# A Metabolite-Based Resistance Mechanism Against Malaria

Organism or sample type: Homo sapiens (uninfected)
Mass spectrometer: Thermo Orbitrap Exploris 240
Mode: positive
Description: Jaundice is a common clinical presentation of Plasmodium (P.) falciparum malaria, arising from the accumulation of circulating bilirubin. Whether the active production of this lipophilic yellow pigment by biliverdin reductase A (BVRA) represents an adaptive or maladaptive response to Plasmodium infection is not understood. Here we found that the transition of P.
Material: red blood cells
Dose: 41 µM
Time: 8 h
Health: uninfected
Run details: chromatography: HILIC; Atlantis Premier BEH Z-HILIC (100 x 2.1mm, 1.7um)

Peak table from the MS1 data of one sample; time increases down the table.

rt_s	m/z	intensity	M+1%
535	195.1225	2.4e5	-
535	133.0685	1.8e5	-
535	86.0598	9.5e4	-
535	244.0277	8.7e4	-
535	227.1386	7.5e4	-
535	438.3781	7.5e4	-
535	192.1227	7.2e4	-
535	132.0551	6.5e4	-
536	307.1095	4.5e5	-
536	509.2465	2.7e5	21
536	132.0675	2.7e5	-
536	329.0914	1.5e5	-
536	277.1043	1.3e5	-
536	256.1751	1.1e5	-
536	378.1774	1.0e5	-
536	422.1050	7.4e4	-
536	152.0218	2.7e5	-
536	406.1312	1.2e5	-
536	345.0653	7.1e4	-
536	591.2296	6.7e4	-
536	558.2568	6.5e4	-
537	171.0356	2.4e5	9
537	384.1493	1.0e5	-
537	460.1605	9.7e4	-
538	438.1787	5.4e5	14
538	172.0304	3.3e5	-
538	155.0617	1.9e5	-
538	249.1552	1.5e5	-
539	75.0996	5.6e5	-
539	114.0659	5.2e5	-
539	128.0704	1.0e5	-
539	286.1247	6.5e4	-
539	388.2535	6.0e4	-
540	136.0478	5.7e5	6
540	264.1428	1.8e5	13
540	494.8106	1.5e5	-
540	298.9805	1.4e5	-
540	447.1264	9.8e4	-
540	384.0446	9.0e4	-
540	362.0625	8.4e4	-
